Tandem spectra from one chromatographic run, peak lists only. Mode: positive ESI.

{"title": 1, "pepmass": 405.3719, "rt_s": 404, "mz": [405.3736,223.1696,139.0717,209.1481,163.0548,163.0766,195.1359,349.3081,147.0797,181.1232,140.0751,111.1204,367.1741,335.3107,191.1360,269.2229,397.3600,279.2334], "I": [100,4,4,4,3,3,3,3,3,3,2,2,2,2,2,2,2,1]}

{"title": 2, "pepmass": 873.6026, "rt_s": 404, "mz": [873.6005,871.6237,871.1181,679.4625,99.0751,117.0876,186.1216,331.2284,563.3779,273.1878,215.1432,115.0722,157.1193,244.1651,795.5473,621.4189,447.3012,680.4664], "I": [100,11,9,2,1,1,1,1,1,1,1,1,1,1,1,1,1,1]}

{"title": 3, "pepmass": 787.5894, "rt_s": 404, "mz": [787.5905,785.6079,323.2631,783.6424,227.2038,784.6520,608.5601,783.5616,785.5603,784.5685,117.0878,228.2031,202.1300,281.2438,445.2348,215.1577,503.3312,349.1972], "I": [100,5,4,3,3,2,2,2,2,2,1,1,1,1,1,1,1,1]}

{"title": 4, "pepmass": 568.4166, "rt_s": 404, "mz": [411.3633,117.0876,412.3665,108.0828,175.1311,233.1735,137.1043,166.1245,87.0404,99.0748,157.1179,115.0716,176.1342,79.0597,118.0882,349.2600], "I": [100,21,20,15,12,11,10,10,6,5,5,4,3,3,3,2]}

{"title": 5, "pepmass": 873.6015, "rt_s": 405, "mz": [873.6011,871.6263,871.1224,273.1848,244.1642,679.4619,505.3376,737.5035,870.6185,621.4145,175.1347,215.1479,795.5474,563.3757,233.1756,863.1171,331.2265,447.2947], "I": [100,12,9,2,2,2,1,1,1,1,1,1,1,1,1,1,1,1]}

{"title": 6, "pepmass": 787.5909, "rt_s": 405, "mz": [787.5898,785.6004,323.2574,117.0849,783.6279,307.2631,784.6407,626.5676,784.5831,309.2812,283.2643,324.2606,785.3755,173.1308,370.2570,233.1727,609.5588,784.5353], "I": [100,9,4,4,4,3,3,2,2,2,2,2,2,2,2,2,1,1]}

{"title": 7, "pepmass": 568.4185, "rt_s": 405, "mz": [411.3633,108.0822,117.0875,175.1322,233.1745,137.1042,87.0393,412.3673,166.1266,291.2197,157.1177,115.0715,99.0778,195.1506,101.0925,367.2697,541.3985,79.0594], "I": [100,53,40,35,20,17,15,15,12,9,9,8,8,5,5,5,4,4]}

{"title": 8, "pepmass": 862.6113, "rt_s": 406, "mz": [244.1653,186.1228,215.1446,273.1872,175.1310,117.0872,302.2071,233.1752,447.2955,737.5009,679.4591,157.1194,563.3798,621.4180,101.0916,389.2630,331.2283,795.5453], "I": [100,83,77,76,72,71,67,53,52,45,45,42,41,41,37,36,36,34]}

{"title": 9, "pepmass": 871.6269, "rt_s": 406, "mz": [871.6278,227.2019,505.3342,737.5037,447.2914,563.3737,273.1863,621.4200,117.0877,869.6710,679.4595,476.8300,738.5008,244.1673,389.2582,157.1025,233.1751,215.1464], "I": [100,46,38,29,26,26,25,21,21,18,18,17,15,15,15,14,13,13]}

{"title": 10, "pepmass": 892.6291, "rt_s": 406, "mz": [889.6555,890.6598,273.1887,505.3327,175.1318,215.1439,737.5023,117.0867,233.1720,331.2274,447.2954,302.2036,389.2672,244.1641,563.3788,186.1202,679.4639,862.6138], "I": [100,66,25,23,20,20,16,16,15,15,15,14,14,13,12,12,11,11]}

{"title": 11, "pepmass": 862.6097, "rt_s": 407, "mz": [244.1644,117.0873,302.2081,175.1321,273.1871,215.1449,186.1243,505.3371,447.2969,621.4190,563.3793,331.2267,737.5005,389.2573,233.1755,157.1194,795.5434,679.4600], "I": [100,75,65,64,63,59,57,56,51,50,48,46,46,45,44,42,40,40]}

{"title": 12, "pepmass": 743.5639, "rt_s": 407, "mz": [743.5637,117.0871,175.1318,233.1740,108.0826,99.0754,137.1039,115.0713,741.5851,157.1211,101.0910,166.1261,291.2130,740.6106,195.1499,307.2620,87.0369,739.5964], "I": [100,14,10,8,7,5,5,5,4,4,3,3,3,3,2,2,2,2]}

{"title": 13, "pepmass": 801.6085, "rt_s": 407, "mz": [801.6055,798.5204,797.5143,798.6129,797.6343,108.0827,799.5199,799.5914,117.0860,228.2056,175.1306,323.2614,227.1971,307.2621,233.1750,367.1176,89.0556,800.0457], "I": [100,16,14,5,4,4,4,4,4,3,3,2,2,2,2,2,2,2]}

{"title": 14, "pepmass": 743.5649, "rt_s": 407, "mz": [743.5640,117.0874,175.1310,233.1728,108.0825,137.1042,741.5760,115.0724,166.1231,157.1206,349.2627,87.0396,101.0932,291.2144,195.1458,99.0747,224.1674,323.2631], "I": [100,27,17,15,9,8,6,6,6,5,4,4,4,4,3,3,3,3]}

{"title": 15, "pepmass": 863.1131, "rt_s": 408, "mz": [244.1648,273.1864,215.1457,186.1225,175.1310,302.2068,505.3373,117.0879,447.2949,389.2549,795.5436,621.4201,679.4614,157.1012,563.3785,737.4979,233.1747,853.5814], "I": [100,90,89,72,72,71,63,58,53,52,48,46,44,42,41,40,35,34]}

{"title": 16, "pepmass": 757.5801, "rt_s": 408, "mz": [757.5798,754.4904,117.0863,233.1754,755.5598,753.4915,753.6334,227.1986,99.0779,754.6228,325.2204,307.2624,467.3145,754.5663,438.2977,679.4597,411.3635,247.8290], "I": [100,8,4,4,4,3,3,3,3,3,2,2,2,2,2,2,2,2]}

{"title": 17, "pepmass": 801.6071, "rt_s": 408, "mz": [801.6043,797.5162,798.5173,797.6516,799.6121,798.6552,117.0906,175.1354,101.0928,799.5230,99.0759,307.2647,483.3534,745.5254,283.2660,227.1947,323.2580,166.1274], "I": [100,12,7,5,4,3,3,3,3,2,1,1,1,1,1,1,1,1]}

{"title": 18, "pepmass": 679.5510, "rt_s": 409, "mz": [679.5489,365.1363,677.5298,227.1993,117.0894,337.1069,175.1313,366.1429,173.1509,137.1031,676.4940,233.1783,228.2043,173.1135,115.0711,307.2610,157.1183,108.0809], "I": [100,22,18,11,9,7,6,6,5,5,4,4,3,3,3,3,3,2]}

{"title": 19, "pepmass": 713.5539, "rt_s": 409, "mz": [713.5538,711.5613,710.4626,711.4684,175.1338,709.4569,710.5587,699.5857,377.2301,563.3599,227.2036,166.1263,711.4059,101.0939,307.2589,679.4331,273.1880,99.0708], "I": [100,13,11,10,5,3,3,3,3,3,2,2,2,2,2,2,2,2]}

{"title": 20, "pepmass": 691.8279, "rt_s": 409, "mz": [227.1998,689.5009,186.1215,117.0876,108.0816,166.1266,215.1486,175.1311,206.1350,233.1753,228.2013,447.2853,115.0729,157.1220,224.1665,284.2678,331.2261,99.0758], "I": [100,62,43,35,30,27,26,21,20,20,20,18,16,16,16,16,13,13]}

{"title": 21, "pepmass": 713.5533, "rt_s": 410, "mz": [713.5530,711.5706,710.4691,711.5019,711.4512,323.2621,307.2684,711.8073,710.5684,313.2349,233.1758,117.0890,135.1121,231.1652,621.4056,563.3753,228.2041,679.4659], "I": [100,15,6,5,3,3,3,3,2,2,2,2,2,2,2,1,1,1]}

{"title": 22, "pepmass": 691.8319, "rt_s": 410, "mz": [689.4935,227.1998,175.1314,117.0884,108.0810,166.1258,233.1733,137.1013,228.2019,505.3345,115.0733,195.1489,157.1227,447.2910,291.2224,99.0758,186.1185,215.1471], "I": [100,93,21,19,17,16,12,11,9,9,9,9,8,8,7,6,6,6]}

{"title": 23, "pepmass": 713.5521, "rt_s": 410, "mz": [713.5524,711.5659,710.4628,711.4672,710.5715,709.4679,166.1267,307.2648,117.0869,227.1973,244.1709,309.2850,233.1771,381.3607,621.4228,323.2583,331.2199,709.6038], "I": [100,17,8,3,3,2,2,2,2,2,2,2,1,1,1,1,1,1]}

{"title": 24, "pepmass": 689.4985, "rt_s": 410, "mz": [689.4963,227.1995,687.4837,166.1268,233.1745,175.1316,108.0814,117.0892,81.0260,137.1053,215.1426,291.2169,273.1871,244.1683,461.2890,447.2993,115.0681,195.1497], "I": [100,28,15,13,10,9,9,8,7,5,5,5,4,4,4,4,4,4]}

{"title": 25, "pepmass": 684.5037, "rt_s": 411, "mz": [117.0875,681.5548,175.1310,233.1751,108.0823,307.2634,166.1250,137.1023,682.5543,115.0720,680.5664,87.0393,101.0907,195.1478,204.1510,308.2661,291.2159,215.1638], "I": [100,99,91,62,61,59,41,39,35,34,27,26,23,23,20,19,19,19]}

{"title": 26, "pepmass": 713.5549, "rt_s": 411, "mz": [713.5544,711.5730,710.4668,117.0867,710.5120,709.4605,323.2569,711.4660,710.5500,679.4526,307.2637,227.2014,228.2008,543.3870,283.2666,505.3431,711.9818,680.4769], "I": [100,15,6,3,3,3,2,2,2,2,2,2,2,2,1,1,1,1]}

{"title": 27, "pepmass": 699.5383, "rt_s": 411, "mz": [699.5411,697.5629,283.2610,323.2578,117.0869,467.3089,186.1230,99.0758,380.2426,351.2202,563.3800,583.8975,175.1307,621.4261,554.3674,247.8330,438.8010,215.1455], "I": [100,11,11,10,8,7,5,5,4,4,4,4,4,4,3,3,3,3]}

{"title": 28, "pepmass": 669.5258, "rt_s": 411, "mz": [669.5273,91.0490,269.2478,667.5191,115.0705,666.4324,667.4438,228.2006,101.0930,207.1336,270.2531,131.0879,175.1295,358.2648,93.0649,279.2401,653.5250,665.4340], "I": [100,27,23,10,10,7,4,4,3,3,3,3,3,2,2,2,2,2]}

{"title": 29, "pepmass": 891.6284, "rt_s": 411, "mz": [175.1317,888.1055,186.1225,233.1750,887.5991,215.1433,117.0869,185.1160,389.2552,157.1176,447.2921,889.6616,273.1853,505.3340,302.2096,101.0911,619.4026,889.0901], "I": [100,94,89,88,80,72,70,65,62,61,60,60,59,56,56,50,49,47]}

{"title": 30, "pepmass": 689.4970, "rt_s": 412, "mz": [689.4955,227.1992,175.1314,166.1251,687.4873,686.5020,215.1489,137.1044,117.0869,108.0795,157.1188,224.1711,563.3793,233.1801,195.1479,505.3316,99.0767,228.2004], "I": [100,31,7,7,7,6,5,5,5,5,4,4,4,4,3,3,3,3]}

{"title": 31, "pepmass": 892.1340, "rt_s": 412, "mz": [889.6555,273.1864,233.1714,175.1326,117.0886,302.2104,888.0995,447.2938,115.0725,215.1453,679.4602,621.4174,387.2370,737.5098,888.6029,563.3738,795.5409,157.1188], "I": [100,98,91,83,81,79,78,78,73,72,61,59,58,57,55,55,53,51]}

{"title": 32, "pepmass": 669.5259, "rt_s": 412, "mz": [669.5283,91.0499,269.2502,667.5045,667.5500,115.0708,666.4464,175.1266,119.0848,117.0905,665.4290,270.2506,131.0852,666.5820,207.1403,213.1176,253.8507,655.5757], "I": [100,19,18,8,7,7,6,5,3,3,2,2,2,2,2,2,2,2]}

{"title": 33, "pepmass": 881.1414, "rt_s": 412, "mz": [175.1317,233.1747,117.0869,108.0827,262.1946,137.1039,291.2176,157.1209,204.1530,115.0732,99.0764,101.0916,166.1238,227.1985,349.2585,320.2383,176.1353,195.1427], "I": [100,85,76,53,47,42,39,38,36,32,31,29,27,24,24,22,17,17]}

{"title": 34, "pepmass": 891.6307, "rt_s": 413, "mz": [175.1313,117.0873,888.0993,244.1661,186.1241,889.6641,888.6080,887.6002,563.3743,331.2306,273.1866,215.1434,447.3009,795.5406,679.4547,737.4978,621.4167,291.2130], "I": [100,96,96,76,73,72,71,68,67,67,61,59,55,54,53,50,48,48]}

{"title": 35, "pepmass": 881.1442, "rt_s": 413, "mz": [175.1309,117.0877,233.1730,291.2172,115.0718,166.1263,137.1034,99.0763,204.1529,108.0819,349.2618,262.1947,195.1497,320.2404,157.1194,101.0918,425.3085,407.3021], "I": [100,80,79,51,36,34,34,34,33,30,28,27,22,22,21,21,19,18]}

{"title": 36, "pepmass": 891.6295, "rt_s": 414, "mz": [117.0870,273.1859,888.1004,186.1218,302.2083,175.1305,215.1438,233.1749,244.1674,563.3757,888.6025,101.0916,115.0708,99.0756,447.2961,621.4186,887.6102,389.2566], "I": [100,96,81,74,73,72,70,66,63,59,56,54,53,52,52,50,47,46]}

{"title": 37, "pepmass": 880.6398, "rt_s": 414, "mz": [233.1732,175.1311,291.2151,117.0871,157.1201,262.1979,204.1529,108.0823,137.1046,115.0716,166.1264,101.0922,99.0771,87.0400,349.2571,425.3101,195.1484,407.3041], "I": [100,92,70,64,50,45,40,37,34,34,32,21,20,17,17,16,16,15]}

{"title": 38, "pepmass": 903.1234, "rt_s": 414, "mz": [903.1238,901.6136,900.1473,900.6495,901.1427,679.4636,505.3359,186.1242,899.6678,447.2951,899.9550,737.4909,563.3798,244.1635,215.1427,360.2516,157.1198,899.1450], "I": [100,25,11,5,4,3,3,3,2,2,2,2,2,2,2,2,2,2]}

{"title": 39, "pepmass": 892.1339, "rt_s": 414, "mz": [273.1860,215.1450,186.1213,175.1302,302.2061,244.1655,331.2279,233.1745,117.0873,679.4582,389.2586,621.4183,505.3346,563.3795,157.1190,101.0919,115.0715,737.5022], "I": [100,89,88,82,80,78,63,60,60,57,54,52,51,50,50,48,48,45]}

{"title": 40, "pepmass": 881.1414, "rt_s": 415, "mz": [175.1319,233.1742,117.0873,291.2166,108.0819,99.0758,137.1037,204.1506,115.0725,166.1244,157.1210,262.1972,349.2558,101.0911,195.1474,159.1359,87.0390,483.3503], "I": [100,84,77,51,47,38,37,35,34,31,28,27,21,19,18,17,13,13]}

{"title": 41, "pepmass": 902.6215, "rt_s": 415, "mz": [902.6223,900.6475,900.1509,621.4203,679.4614,505.3319,233.1730,389.2541,737.5045,795.5415,186.1219,215.1433,899.6753,244.1669,796.5594,117.0860,738.5095,899.1258], "I": [100,11,5,3,3,2,2,2,2,2,2,2,1,1,1,1,1,1]}

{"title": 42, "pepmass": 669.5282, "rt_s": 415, "mz": [669.5277,666.4385,499.3594,667.4455,667.5516,667.5052,389.2281,666.5219,355.2783,667.4029,233.1790,183.1017,234.1583,173.1344,357.2574,341.3164,365.1308,228.2022], "I": [100,4,2,2,2,2,1,1,1,1,1,1,1,1,1,1,1,1]}

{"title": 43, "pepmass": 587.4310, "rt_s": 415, "mz": [117.0871,108.0822,175.1302,137.1037,233.1745,166.1225,87.0395,99.0746,115.0712,204.1562,425.3163,195.1470,176.1344,291.2189,558.0037,157.1230,584.4896,411.3648], "I": [100,98,73,42,34,20,20,14,14,13,12,12,11,10,10,10,9,9]}

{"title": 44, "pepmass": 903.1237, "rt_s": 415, "mz": [903.1226,901.6158,900.6451,900.1481,901.1434,899.6594,244.1610,186.1200,621.4262,505.3338,563.3768,737.5013,622.4261,117.0886,215.1434,899.6119,157.1206,302.2081], "I": [100,14,9,9,7,2,2,2,2,2,2,1,1,1,1,1,1,1]}

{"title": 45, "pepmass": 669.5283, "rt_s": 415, "mz": [669.5275,666.4375,667.5359,667.5044,227.1977,323.2582,228.2090,667.4374,295.1881,323.2353,365.1455,248.1477,666.5542,316.2491,183.0944,439.3262,666.5002,145.1088], "I": [100,3,2,2,1,1,1,1,1,1,1,1,1,1,1,1,1,1]}

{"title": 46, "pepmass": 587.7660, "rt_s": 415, "mz": [117.0878,108.0817,175.1314,87.0395,227.2014,137.1054,115.0710,586.0458,166.1263,99.0764,233.1726,425.3143,558.0154,291.2120,176.1333,309.2320,411.3620,157.1167], "I": [100,90,76,68,67,65,47,30,30,28,27,25,24,19,18,17,17,15]}

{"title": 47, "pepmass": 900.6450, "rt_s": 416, "mz": [900.6460,563.3795,233.1735,447.2899,679.4597,157.1180,795.5513,117.0856,621.4212,175.1306,505.3353,389.2520,186.1218,897.6596,302.2057,622.4133,899.1420,737.4920], "I": [100,44,36,33,32,28,26,25,24,23,22,22,21,21,21,19,19,19]}

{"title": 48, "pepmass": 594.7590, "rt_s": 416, "mz": [108.0824,166.1228,307.2595,137.1025,175.1313,117.0862,309.2758,186.1261,157.1017,447.2928,215.1501,291.2160,195.8046,411.3608,159.1332,591.5089,195.1457,505.3332], "I": [100,60,60,56,51,34,32,29,29,29,27,23,23,23,22,22,21,21]}

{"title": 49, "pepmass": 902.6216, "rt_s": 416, "mz": [902.6224,900.6453,900.1433,621.4208,447.2990,117.0876,186.1241,175.1315,563.3714,899.6555,99.0755,679.4532,233.1721,737.4997,899.6166,795.5439,206.1358,505.3358], "I": [100,11,11,2,2,2,2,2,2,2,2,1,1,1,1,1,1,1]}

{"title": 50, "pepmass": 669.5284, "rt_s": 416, "mz": [669.5270,666.4471,667.5536,325.1955,667.5084,666.5780,228.2012,423.3757,667.4661,411.3593,356.3529,365.1369,314.2397,337.2801,156.0874,163.1165,233.1623,323.2549], "I": [100,3,2,1,1,1,1,1,1,1,1,1,1,1,1,1,1,1]}

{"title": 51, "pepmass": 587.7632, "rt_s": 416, "mz": [117.0878,227.1998,108.0821,175.1307,233.1755,137.1042,166.1249,87.0389,558.0224,101.0924,157.1173,586.0422,195.1439,411.3632,115.0733,118.0917,204.1540,159.1393], "I": [100,98,69,57,32,28,21,20,19,17,17,15,14,14,13,12,11,11]}

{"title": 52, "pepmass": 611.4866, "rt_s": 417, "mz": [611.4851,609.7472,609.4084,323.2603,609.5065,609.4682,117.0873,324.2659,227.2008,234.1779,307.2675,608.4865,563.3674,264.2798,447.2877,159.1154,609.5938,89.0567], "I": [100,6,5,3,3,2,1,1,1,1,1,1,1,1,1,1,1,1]}

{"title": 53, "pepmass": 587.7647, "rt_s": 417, "mz": [227.1985,117.0872,108.0823,137.1043,175.1307,233.1741,166.1241,87.0387,115.0724,99.0738,228.2044,195.1456,291.2208,176.1355,157.1208,586.0508,199.1668,367.2655], "I": [100,54,47,31,26,24,24,21,21,17,15,9,9,8,7,7,6,6]}

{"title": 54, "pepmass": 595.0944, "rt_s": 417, "mz": [307.2656,117.0862,108.0827,137.1025,175.1305,166.1252,87.0384,592.4990,244.1678,195.8037,215.1473,233.1788,99.0738,246.2268,272.1802,505.3359,157.1146,273.1880], "I": [100,45,41,39,36,28,27,25,24,22,22,21,20,19,19,18,18,17]}

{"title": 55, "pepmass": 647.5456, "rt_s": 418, "mz": [227.1992,228.2031,337.1057,465.3505,271.2633,644.4501,229.2048,183.2109,647.5480], "I": [100,16,12,4,3,3,3,2,2]}

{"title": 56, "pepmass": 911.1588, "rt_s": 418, "mz": [175.1310,117.0875,233.1754,909.6191,291.2159,137.1053,204.1526,108.0828,99.0765,115.0727,907.6005,157.1219,407.3036,101.0924,195.1465,908.6135,309.2308,425.3094], "I": [100,74,63,61,60,51,40,33,31,30,25,24,24,23,23,22,21,19]}

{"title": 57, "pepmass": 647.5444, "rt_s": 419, "mz": [227.2000,228.2049,337.1000,644.4661,89.0560,271.2261,645.5049,283.2634,338.1047], "I": [100,20,14,3,3,3,3,3,2]}

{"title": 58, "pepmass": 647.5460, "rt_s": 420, "mz": [227.2009,228.2033,337.1069,283.2619,645.4830,644.4611,204.1580,284.2679,271.2595,255.2277], "I": [100,20,20,6,4,3,2,2,2,2]}

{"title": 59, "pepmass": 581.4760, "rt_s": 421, "mz": [581.4768,411.3640,579.4760,412.3699,395.3664,263.2350,525.3457,578.6532,149.1329,579.5770,138.1097,396.3642,282.2481,303.3060,337.1137,227.1984,111.1075,125.0884], "I": [100,15,8,5,3,2,2,2,1,1,1,1,1,1,1,1,1,1]}

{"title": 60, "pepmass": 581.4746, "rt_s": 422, "mz": [581.4758,411.3606,412.3660,395.3740,579.4617,413.3773,558.0224,578.6637,578.3906,396.3830,221.1895,301.2662,289.3100,187.1467,579.3859,562.5154,163.1469,171.0990], "I": [100,18,6,4,4,3,3,2,2,1,1,1,1,1,1,1,1,1]}

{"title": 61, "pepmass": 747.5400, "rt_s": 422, "mz": [747.5367,175.1322,108.0823,157.1201,117.0851,233.1739,215.1621,137.1067,447.2921,101.0920,215.1471,227.1995,745.5250,195.1470,186.1218,157.1017,505.3326,563.3757], "I": [100,48,26,24,20,20,14,13,13,13,13,13,12,12,12,11,11,10]}

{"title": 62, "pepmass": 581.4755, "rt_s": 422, "mz": [581.4756,411.3621,395.3707,579.4595,412.3673,412.3928,413.3717,255.2132,189.1095,544.5128,562.5153,133.0824,263.2304,227.2023,579.3633,299.2677,427.2030,575.8665], "I": [100,18,6,3,2,2,2,2,2,2,2,1,1,1,1,1,1,1]}

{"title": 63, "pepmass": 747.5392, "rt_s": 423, "mz": [747.5427,117.0872,175.1317,166.1266,108.0811,233.1732,215.1433,195.1475,115.0699,137.1013,99.0749,244.1678,291.2169,101.0918,447.2994,309.2785,505.3408,264.1803], "I": [100,34,30,24,19,17,14,13,12,12,12,12,12,11,10,10,10,10]}

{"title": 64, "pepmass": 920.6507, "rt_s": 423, "mz": [917.1182,917.6250,273.1880,916.6235,186.1229,175.1320,117.0867,185.1137,853.5808,679.4664,272.1789,561.3583,737.5015,301.1997,621.4277,331.2233,911.6252,244.1652], "I": [100,90,63,58,42,41,34,34,33,33,31,31,31,31,30,30,29,27]}

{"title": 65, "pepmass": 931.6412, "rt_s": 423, "mz": [931.6398,929.5927,929.6652,929.1661,928.6594,622.4269,244.1647,273.1878,291.2184,853.6055,927.6142,621.4073,930.1078,445.2733,737.4922,115.0687,175.1295,563.3690], "I": [100,20,12,9,7,5,4,4,3,3,3,3,3,3,3,3,3,3]}

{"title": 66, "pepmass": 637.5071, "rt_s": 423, "mz": [637.5019,423.3648,424.3700,635.4253,635.5272,337.1074,634.4887,634.4648,227.2104,162.1543,339.1189,261.2452,237.1046,311.3105,325.2001,115.9611,193.0224,343.9007], "I": [100,81,38,23,23,12,12,10,9,7,7,6,6,6,6,5,5,5]}

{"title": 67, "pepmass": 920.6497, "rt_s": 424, "mz": [917.1224,175.1320,916.6228,117.0871,917.6260,215.1444,233.1736,272.1785,273.1888,563.3817,917.6954,918.1357,115.0707,244.1632,737.5135,185.1133,445.2811,186.1195], "I": [100,87,73,59,56,49,46,43,43,38,38,36,35,30,29,29,28,26]}

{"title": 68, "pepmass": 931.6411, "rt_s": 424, "mz": [931.6420,929.1595,929.6647,929.5920,928.1512,928.6418,233.1768,244.1650,795.5442,101.0923,175.1334,920.6467,505.3316,476.3368,563.3830,157.1243,115.0723,909.6095], "I": [100,15,12,11,6,6,4,4,4,3,3,3,3,3,3,2,2,2]}

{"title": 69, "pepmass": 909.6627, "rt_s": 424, "mz": [175.1300,117.0869,233.1716,115.0713,137.1045,159.1370,262.1970,101.0926,157.1184,195.1485,204.1497,907.6477,258.1711,99.0778,81.0655,907.6147,291.2200,215.1625], "I": [100,97,76,63,54,47,41,41,41,29,27,26,22,22,22,22,21,21]}

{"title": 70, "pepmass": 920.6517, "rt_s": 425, "mz": [916.6238,117.0872,186.1212,175.1327,917.1279,917.6223,302.2079,273.1877,115.0721,215.1430,679.4586,563.3799,917.6760,101.0921,233.1756,185.1133,447.2953,795.5386], "I": [100,86,83,74,69,68,65,63,62,57,55,48,46,45,45,43,43,41]}

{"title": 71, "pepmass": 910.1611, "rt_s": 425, "mz": [233.1727,175.1314,117.0871,262.1956,137.1034,291.2184,108.0824,157.1215,115.0714,204.1555,349.2597,99.0773,166.1252,407.2964,173.1196,159.1351,195.1458,320.2341], "I": [100,97,77,74,68,49,44,43,40,40,32,30,29,26,23,22,22,22]}

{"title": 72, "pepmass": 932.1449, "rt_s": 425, "mz": [932.1449,930.6365,929.1653,929.5918,929.6671,930.1678,157.1133,737.5049,186.1213,928.6693,117.0862,175.1336,447.2939,389.2468,505.3321,233.1743,857.5660,215.1481], "I": [100,40,14,10,9,6,4,4,3,3,3,3,3,3,3,2,2,2]}

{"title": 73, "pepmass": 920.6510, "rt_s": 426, "mz": [917.1221,273.1867,175.1319,186.1230,117.0874,302.2087,916.6151,244.1649,233.1734,215.1432,917.6203,115.0714,157.1194,389.2496,185.1135,447.3002,99.0758,331.2272], "I": [100,80,65,59,58,57,57,51,45,44,44,43,40,34,30,30,29,27]}

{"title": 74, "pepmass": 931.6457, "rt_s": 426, "mz": [931.6435,929.6700,929.1609,505.3343,929.5862,117.0879,928.1605,795.5377,679.4609,563.3771,186.1179,928.6592,447.2981,157.1217,233.1743,793.5336,99.0753,506.3309], "I": [100,13,11,3,3,2,2,2,2,2,2,2,2,2,2,2,1,1]}

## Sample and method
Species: Homo sapiens
Acquired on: maXis
Sample: material: skin; clinical group: healthy
Dataset: DrugMetabolism
